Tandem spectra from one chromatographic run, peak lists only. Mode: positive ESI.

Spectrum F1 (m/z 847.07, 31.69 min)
411.68 = 9;
455.56 = 34;
487.11 = 8;
499.34 = 25;
500.88 = 19;
544.57 = 31;
605.10 = 18;
610.56 = 10;
613.71 = 17;
652.39 = 18;
655.64 = 17;
663.01 = 58;
702.38 = 13;
704.44 = 17;
708.58 = 9;
711.08 = 18;
719.04 = 18;
721.00 = 42;
728.79 = 57;
730.96 = 51;
734.48 = 11;
737.84 = 13;
744.61 = 15;
746.15 = 8;
773.91 = 26;
778.97 = 100;
808.11 = 27;
810.74 = 8;
818.42 = 24;
821.49 = 11;
827.01 = 37;
827.83 = 19;
829.37 = 19;
832.57 = 50;
833.85 = 10;
846.78 = 47

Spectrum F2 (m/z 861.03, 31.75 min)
275.40 = 11;
323.17 = 4;
343.26 = 9;
476.62 = 5;
480.36 = 6;
541.37 = 21;
606.98 = 6;
629.36 = 8;
650.99 = 4;
666.52 = 32;
667.15 = 22;
674.79 = 7;
677.19 = 16;
686.21 = 7;
689.49 = 10;
732.59 = 10;
735.06 = 24;
737.78 = 5;
740.26 = 5;
742.89 = 10;
745.74 = 11;
760.90 = 100;
766.39 = 5;
774.54 = 11;
787.58 = 14;
792.40 = 14;
793.00 = 61;
802.53 = 8;
822.08 = 4;
822.90 = 12;
831.11 = 45;
831.94 = 21;
841.46 = 97;
843.65 = 29;
846.05 = 40;
861.00 = 10

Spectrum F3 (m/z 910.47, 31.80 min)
626.83 = 100;
627.75 = 14;
767.95 = 54;
768.84 = 10;
817.53 = 4;
820.66 = 4;
837.10 = 11;
852.09 = 5;
860.86 = 3;
870.67 = 6;
881.30 = 3;
890.68 = 4;
910.22 = 10

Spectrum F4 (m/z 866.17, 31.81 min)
582.79 = 100;
583.84 = 4;
723.67 = 38;
724.56 = 43;
792.65 = 5;
846.01 = 5;
846.86 = 96;
865.85 = 4

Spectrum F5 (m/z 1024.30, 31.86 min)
641.77 = 13;
661.76 = 26;
711.90 = 22;
715.36 = 23;
722.89 = 35;
728.09 = 28;
780.56 = 77;
782.30 = 32;
782.95 = 43;
790.16 = 100;
790.99 = 11;
792.38 = 16;
866.62 = 24;
875.40 = 18;
882.44 = 60;
896.12 = 25;
907.96 = 42;
910.14 = 53;
914.07 = 12;
924.25 = 27;
937.83 = 12;
950.38 = 55;
956.16 = 94;
963.67 = 28;
964.39 = 23;
965.93 = 34;
966.60 = 12;
968.05 = 13;
968.78 = 36;
969.78 = 34;
979.83 = 26;
981.54 = 47;
994.16 = 38;
995.16 = 47;
1005.98 = 34;
1011.91 = 46

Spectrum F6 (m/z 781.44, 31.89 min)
517.85 = 3;
543.38 = 4;
544.87 = 3;
546.95 = 8;
548.55 = 6;
612.83 = 4;
632.55 = 4;
653.71 = 3;
661.06 = 4;
662.80 = 66;
664.85 = 100;
703.98 = 3;
712.74 = 11;
713.79 = 6;
720.72 = 11;
722.69 = 26;
723.89 = 3;
735.28 = 7;
737.56 = 4;
738.64 = 8;
742.52 = 4;
750.92 = 4;
751.62 = 3;
758.44 = 8;
762.03 = 8;
765.79 = 10;
781.83 = 9

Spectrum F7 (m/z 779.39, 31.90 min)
494.99 = 13;
495.69 = 4;
541.57 = 6;
544.87 = 6;
546.99 = 11;
557.38 = 4;
604.74 = 5;
635.88 = 8;
636.66 = 12;
650.18 = 7;
652.81 = 8;
660.32 = 14;
661.01 = 7;
662.86 = 100;
710.37 = 8;
711.12 = 6;
711.79 = 4;
718.80 = 5;
719.75 = 6;
720.83 = 24;
739.40 = 4;
749.52 = 3;
758.80 = 15;
760.24 = 12;
768.05 = 17;
769.12 = 4;
779.00 = 22

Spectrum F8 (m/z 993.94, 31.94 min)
389.16 = 9;
587.89 = 5;
619.50 = 17;
670.63 = 14;
680.30 = 26;
681.59 = 16;
703.26 = 19;
710.08 = 7;
711.71 = 13;
771.80 = 5;
780.80 = 7;
782.39 = 12;
792.80 = 18;
798.48 = 33;
799.88 = 6;
821.37 = 14;
822.04 = 41;
843.40 = 12;
847.05 = 95;
877.56 = 10;
882.01 = 28;
883.60 = 4;
909.68 = 26;
920.15 = 66;
925.20 = 39;
934.55 = 18;
935.98 = 31;
954.23 = 51;
954.97 = 14;
959.75 = 100;
964.60 = 16;
971.05 = 11;
974.01 = 11;
976.04 = 25;
981.69 = 7;
994.04 = 8

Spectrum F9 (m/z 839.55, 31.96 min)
363.37 = 4;
429.24 = 4;
488.86 = 4;
502.44 = 6;
548.71 = 6;
555.66 = 3;
556.70 = 4;
571.66 = 7;
583.80 = 10;
617.42 = 39;
618.49 = 16;
662.81 = 11;
664.94 = 4;
677.93 = 3;
688.82 = 9;
689.60 = 25;
710.73 = 9;
721.05 = 22;
723.02 = 22;
729.05 = 18;
745.00 = 19;
761.06 = 8;
765.53 = 8;
770.47 = 4;
771.60 = 13;
779.48 = 40;
781.33 = 84;
782.08 = 7;
797.04 = 18;
801.03 = 5;
810.65 = 24;
816.93 = 7;
821.77 = 13;
823.42 = 9;
825.23 = 6;
839.33 = 100

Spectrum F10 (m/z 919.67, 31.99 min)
800.54 = 4;
803.00 = 10;
819.31 = 3;
841.33 = 4;
844.99 = 5;
846.78 = 100;
856.04 = 3;
861.57 = 12;
876.46 = 6;
879.70 = 6;
880.86 = 4;
889.94 = 5;
900.08 = 21;
910.67 = 5

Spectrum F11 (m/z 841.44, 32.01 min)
363.55 = 14;
555.37 = 8;
559.93 = 15;
579.27 = 9;
585.70 = 9;
599.30 = 18;
600.07 = 15;
607.14 = 8;
617.52 = 23;
618.98 = 9;
656.44 = 13;
661.39 = 9;
705.76 = 22;
711.74 = 12;
722.88 = 16;
738.77 = 12;
743.20 = 16;
760.24 = 11;
772.78 = 45;
773.72 = 14;
781.70 = 14;
783.09 = 100;
783.71 = 12;
798.01 = 14;
802.43 = 12;
811.80 = 73;
812.99 = 12;
817.20 = 28;
818.93 = 17;
821.64 = 29;
822.54 = 43;
823.78 = 46;
826.19 = 19;
826.86 = 13;
828.39 = 8;
841.42 = 61

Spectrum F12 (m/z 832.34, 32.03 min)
455.65 = 6;
503.27 = 7;
545.63 = 49;
559.79 = 6;
589.86 = 7;
600.96 = 12;
658.71 = 5;
662.09 = 16;
666.81 = 8;
670.99 = 5;
675.75 = 11;
700.34 = 10;
702.14 = 16;
706.53 = 74;
713.92 = 7;
714.91 = 13;
716.58 = 27;
720.67 = 8;
722.70 = 6;
731.66 = 14;
737.93 = 12;
742.72 = 19;
743.58 = 6;
746.63 = 30;
747.61 = 5;
756.00 = 16;
768.30 = 8;
774.80 = 7;
788.64 = 10;
793.97 = 5;
802.06 = 10;
802.68 = 18;
812.98 = 100;
814.02 = 8;
817.96 = 56;
819.87 = 19

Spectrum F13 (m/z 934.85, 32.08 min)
560.53 = 4;
775.89 = 4;
798.66 = 11;
808.80 = 6;
834.56 = 4;
855.18 = 4;
861.34 = 100;
861.96 = 22;
862.77 = 7;
864.35 = 5;
866.55 = 9;
895.74 = 5;
905.33 = 7;
915.30 = 20;
916.47 = 3

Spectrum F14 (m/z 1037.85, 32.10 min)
737.20 = 24;
738.04 = 11;
880.27 = 4;
887.37 = 100;
887.99 = 28;
888.61 = 8;
896.31 = 4;
937.28 = 5;
979.94 = 14;
1003.52 = 10;
1018.36 = 6

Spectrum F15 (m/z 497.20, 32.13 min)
264.86 = 3;
371.14 = 29;
380.89 = 26;
429.10 = 100;
439.31 = 19

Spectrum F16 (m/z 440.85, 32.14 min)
206.87 = 19;
208.95 = 9;
314.95 = 6;
322.88 = 8;
324.77 = 9;
371.26 = 4;
372.09 = 9;
372.81 = 100;
382.93 = 13

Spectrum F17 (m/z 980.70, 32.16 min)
429.11 = 7;
642.07 = 7;
725.18 = 17;
745.83 = 34;
746.89 = 16;
776.81 = 9;
784.69 = 26;
786.55 = 100;
792.41 = 16;
794.61 = 53;
796.61 = 48;
804.74 = 11;
806.58 = 7;
816.90 = 8;
832.36 = 12;
851.13 = 10;
852.06 = 27;
853.29 = 16;
865.64 = 11;
866.49 = 21;
871.68 = 8;
880.00 = 11;
880.88 = 17;
894.89 = 14;
905.04 = 13;
905.72 = 29;
906.61 = 15;
912.15 = 7;
938.17 = 10;
941.53 = 37;
951.70 = 20;
957.48 = 16;
958.27 = 11;
959.20 = 27;
962.25 = 8;
980.55 = 18

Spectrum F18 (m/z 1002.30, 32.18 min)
516.49 = 9;
602.58 = 14;
626.89 = 52;
690.27 = 22;
699.57 = 11;
710.74 = 21;
720.79 = 12;
728.87 = 14;
745.82 = 24;
768.02 = 51;
794.04 = 10;
815.87 = 14;
827.77 = 14;
856.07 = 17;
860.15 = 35;
861.56 = 8;
866.01 = 16;
873.83 = 16;
875.70 = 15;
881.41 = 27;
888.50 = 29;
902.53 = 21;
917.16 = 23;
929.13 = 10;
941.97 = 13;
943.45 = 36;
944.07 = 14;
957.13 = 29;
963.14 = 32;
966.47 = 16;
972.53 = 9;
973.95 = 13;
979.29 = 16;
982.59 = 100;
984.48 = 16;
1002.37 = 23

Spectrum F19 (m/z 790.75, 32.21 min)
548.78 = 4;
556.07 = 3;
556.84 = 4;
558.82 = 11;
604.82 = 10;
606.69 = 6;
662.65 = 6;
664.72 = 35;
670.58 = 8;
672.67 = 22;
674.75 = 68;
705.67 = 3;
722.70 = 100;
732.78 = 35;
751.78 = 4;
761.54 = 9;
770.38 = 3;
771.09 = 21;
775.88 = 4;
791.09 = 4

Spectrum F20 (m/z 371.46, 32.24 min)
164.28 = 3;
178.89 = 4;
206.99 = 4;
244.93 = 5;
246.35 = 3;
252.79 = 4;
254.92 = 46;
275.07 = 4;
303.16 = 25;
313.16 = 3;
341.10 = 5;
353.15 = 9;
355.22 = 100;
371.31 = 17

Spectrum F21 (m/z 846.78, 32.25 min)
373.00 = 6;
587.74 = 10;
612.44 = 4;
615.10 = 6;
627.60 = 6;
650.32 = 15;
662.95 = 19;
669.15 = 15;
671.22 = 5;
675.51 = 5;
704.79 = 7;
718.93 = 24;
719.97 = 28;
721.12 = 25;
728.97 = 30;
730.87 = 56;
735.22 = 5;
735.86 = 4;
746.27 = 9;
747.08 = 12;
763.63 = 10;
766.04 = 6;
772.31 = 8;
778.83 = 100;
786.90 = 4;
788.76 = 43;
808.37 = 12;
816.93 = 7;
817.58 = 8;
826.55 = 19;
827.31 = 29;
831.22 = 28

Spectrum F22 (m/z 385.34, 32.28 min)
198.80 = 8;
256.95 = 100;
258.90 = 89;
264.91 = 14;
266.83 = 23;
268.98 = 25;
316.89 = 26;
344.34 = 3

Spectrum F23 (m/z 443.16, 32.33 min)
206.92 = 13;
208.85 = 16;
316.94 = 4;
324.86 = 11;
326.85 = 5;
374.80 = 51;
382.84 = 3;
384.81 = 12;
385.44 = 100

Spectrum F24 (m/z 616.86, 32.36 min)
382.88 = 17;
384.67 = 6;
429.13 = 4;
430.96 = 4;
432.63 = 5;
443.36 = 3;
488.78 = 27;
490.83 = 94;
496.91 = 3;
498.71 = 47;
499.41 = 5;
500.76 = 98;
501.41 = 3;
548.72 = 100;
549.34 = 4;
556.71 = 4;
558.71 = 24

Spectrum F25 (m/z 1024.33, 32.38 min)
648.50 = 4;
662.02 = 5;
664.07 = 4;
691.74 = 9;
703.26 = 4;
767.87 = 5;
778.55 = 5;
780.69 = 23;
782.74 = 73;
788.79 = 22;
790.87 = 40;
792.69 = 19;
881.90 = 22;
896.46 = 14;
897.97 = 5;
903.35 = 10;
905.86 = 4;
909.81 = 8;
910.71 = 8;
914.31 = 24;
924.43 = 17;
938.13 = 4;
939.09 = 13;
950.28 = 6;
956.34 = 100;
959.25 = 6;
964.93 = 4;
966.47 = 26;
980.41 = 7;
982.44 = 5;
984.51 = 15;
989.69 = 17;
993.76 = 6;
995.03 = 29;
996.67 = 5;
1024.07 = 5

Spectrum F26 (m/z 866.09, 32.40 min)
582.59 = 57;
583.34 = 49;
723.99 = 89;
724.71 = 12;
846.73 = 100

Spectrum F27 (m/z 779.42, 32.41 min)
481.51 = 4;
485.64 = 4;
495.30 = 13;
546.83 = 12;
558.65 = 4;
593.54 = 4;
636.22 = 12;
637.01 = 7;
644.49 = 3;
650.67 = 3;
652.76 = 9;
660.91 = 21;
662.73 = 100;
663.38 = 7;
692.00 = 4;
705.36 = 4;
710.80 = 5;
711.75 = 8;
718.78 = 3;
720.72 = 41;
734.99 = 6;
749.87 = 26;
750.56 = 12;
759.39 = 6;
760.46 = 8;
765.01 = 11;
767.24 = 9

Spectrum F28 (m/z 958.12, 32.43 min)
434.26 = 3;
582.92 = 26;
658.54 = 3;
673.25 = 5;
674.93 = 4;
716.52 = 4;
717.54 = 3;
723.79 = 30;
724.50 = 14;
764.24 = 6;
764.90 = 25;
771.78 = 9;
777.91 = 5;
780.55 = 13;
782.81 = 32;
784.43 = 10;
818.01 = 11;
822.88 = 6;
841.88 = 7;
842.64 = 6;
843.57 = 13;
847.06 = 22;
858.45 = 78;
884.63 = 100;
885.97 = 7;
898.02 = 9;
900.51 = 9;
907.21 = 22;
915.64 = 31;
919.49 = 27;
929.55 = 8;
932.65 = 21;
934.81 = 12;
938.75 = 86;
939.83 = 6;
957.96 = 3

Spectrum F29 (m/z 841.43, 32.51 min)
479.28 = 5;
545.22 = 7;
546.65 = 2;
570.23 = 3;
585.85 = 8;
596.63 = 2;
597.52 = 7;
617.32 = 2;
618.42 = 7;
619.44 = 30;
647.50 = 6;
653.99 = 5;
668.61 = 2;
700.97 = 2;
702.46 = 3;
712.38 = 4;
713.62 = 9;
720.73 = 3;
723.06 = 9;
726.12 = 7;
755.42 = 3;
762.75 = 3;
766.41 = 2;
767.86 = 5;
772.78 = 9;
780.70 = 10;
782.72 = 19;
783.35 = 12;
806.02 = 4;
812.38 = 11;
821.55 = 8;
823.08 = 8;
824.06 = 3;
825.19 = 6;
826.45 = 10;
841.42 = 100

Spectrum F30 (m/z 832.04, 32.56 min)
499.57 = 18;
503.62 = 13;
545.49 = 14;
588.74 = 27;
615.56 = 21;
628.96 = 15;
649.67 = 18;
651.33 = 21;
663.83 = 14;
691.43 = 19;
705.64 = 54;
714.68 = 40;
715.94 = 16;
723.20 = 14;
724.84 = 19;
726.48 = 17;
731.67 = 32;
743.44 = 25;
758.24 = 25;
763.36 = 44;
765.42 = 19;
768.72 = 15;
773.67 = 44;
781.92 = 29;
787.77 = 42;
793.18 = 75;
798.48 = 13;
802.10 = 14;
809.07 = 47;
812.44 = 100;
813.15 = 13;
813.96 = 59;
817.52 = 17;
819.71 = 29;
825.90 = 24;
832.04 = 17

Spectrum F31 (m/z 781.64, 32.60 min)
398.72 = 5;
430.91 = 16;
432.89 = 10;
481.91 = 6;
499.74 = 12;
537.44 = 12;
541.46 = 6;
548.99 = 25;
557.44 = 11;
606.52 = 9;
617.45 = 11;
654.83 = 8;
660.57 = 8;
663.07 = 57;
664.27 = 33;
665.03 = 100;
666.69 = 17;
703.42 = 6;
712.74 = 17;
713.60 = 7;
718.70 = 27;
722.83 = 28;
723.89 = 39;
724.94 = 26;
735.75 = 20;
737.72 = 6;
741.38 = 18;
745.86 = 14;
752.50 = 6;
753.56 = 9;
761.44 = 37;
762.06 = 32;
762.78 = 5;
763.81 = 10;
768.35 = 9;
781.27 = 25

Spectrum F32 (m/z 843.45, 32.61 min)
560.51 = 100;
561.17 = 20;
580.52 = 6;
586.69 = 5;
587.70 = 5;
692.95 = 4;
701.14 = 8;
701.82 = 80;
702.47 = 26;
717.31 = 6;
724.98 = 5;
726.84 = 6;
727.54 = 4;
749.57 = 4;
770.73 = 7;
774.97 = 8;
800.90 = 4;
809.51 = 4;
825.24 = 6;
829.31 = 4;
834.53 = 5;
843.43 = 50

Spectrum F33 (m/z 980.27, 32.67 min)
604.72 = 31;
729.61 = 16;
746.11 = 47;
755.79 = 13;
784.63 = 70;
786.68 = 30;
791.74 = 26;
794.03 = 19;
796.09 = 24;
796.96 = 15;
804.87 = 14;
806.86 = 35;
832.32 = 100;
838.13 = 23;
853.37 = 32;
861.76 = 23;
863.79 = 14;
865.98 = 17;
866.60 = 22;
868.73 = 22;
879.97 = 17;
906.35 = 35;
911.95 = 48;
915.97 = 13;
917.27 = 25;
922.21 = 27;
925.15 = 16;
938.42 = 14;
943.41 = 17;
945.54 = 13;
950.68 = 29;
954.31 = 16;
956.35 = 13;
957.36 = 15;
960.62 = 63;
961.38 = 21

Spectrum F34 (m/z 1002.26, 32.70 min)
626.75 = 71;
627.99 = 18;
746.87 = 22;
768.08 = 39;
768.83 = 53;
860.48 = 26;
865.87 = 21;
867.00 = 18;
873.75 = 70;
874.68 = 15;
875.95 = 24;
883.92 = 19;
888.36 = 15;
888.97 = 65;
896.05 = 18;
902.46 = 100;
908.67 = 36;
923.07 = 20;
925.78 = 15;
928.23 = 25;
939.88 = 23;
941.89 = 16;
944.03 = 87;
944.75 = 19;
945.80 = 29;
956.67 = 16;
961.47 = 19;
972.05 = 29;
973.00 = 26;
979.13 = 15;
979.97 = 31;
982.04 = 53;
982.86 = 56;
984.52 = 29;
987.71 = 31;
1002.41 = 15

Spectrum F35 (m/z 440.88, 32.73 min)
206.85 = 34;
208.92 = 17;
314.81 = 11;
322.96 = 9;
324.88 = 21;
372.77 = 100;
373.51 = 3;
380.88 = 5;
382.79 = 21

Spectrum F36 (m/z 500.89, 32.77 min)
256.78 = 7;
258.99 = 4;
266.92 = 10;
372.86 = 9;
374.72 = 34;
380.79 = 3;
382.85 = 66;
385.08 = 100;
432.66 = 70;
440.69 = 4;
443.21 = 37;
500.90 = 7

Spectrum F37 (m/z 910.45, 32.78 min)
626.64 = 100;
627.34 = 74;
664.82 = 4;
767.78 = 70;
768.40 = 46;
769.16 = 13;
782.80 = 4;
784.62 = 9;
792.40 = 3;
794.56 = 4;
809.73 = 3;
818.08 = 4;
831.94 = 4;
832.82 = 8;
837.02 = 10;
852.03 = 9;
855.54 = 4;
870.47 = 3;
876.19 = 5;
881.17 = 6;
890.49 = 14;
900.90 = 4

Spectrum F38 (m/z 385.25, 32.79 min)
256.91 = 47;
258.94 = 100;
264.87 = 6;
266.90 = 37;
268.73 = 15;
316.84 = 14;
325.24 = 3

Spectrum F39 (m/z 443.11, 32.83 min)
207.00 = 16;
208.96 = 22;
314.89 = 6;
316.84 = 6;
324.88 = 12;
326.90 = 10;
374.84 = 59;
382.94 = 5;
385.24 = 100

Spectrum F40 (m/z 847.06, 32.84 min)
429.27 = 10;
455.58 = 12;
474.54 = 20;
489.08 = 10;
516.91 = 17;
562.15 = 21;
565.87 = 11;
612.84 = 9;
622.41 = 29;
660.97 = 28;
663.25 = 54;
678.77 = 22;
719.06 = 15;
720.98 = 100;
727.71 = 9;
729.03 = 43;
730.92 = 36;
734.24 = 39;
735.51 = 37;
741.48 = 18;
748.75 = 28;
752.44 = 21;
765.96 = 33;
773.07 = 34;
778.93 = 75;
786.49 = 10;
788.77 = 46;
791.85 = 11;
807.59 = 16;
817.28 = 22;
826.57 = 23;
827.60 = 24;
831.49 = 16;
832.74 = 21;
835.16 = 34;
846.99 = 18

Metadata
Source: Actaea racemosa
Instrument: LTQ XL
Material: seed extract
Project: Analysis of botanicals and botanical supplements by LC-MS/MS-based molecular networking: approaches for annotating plant metabolites and authentication
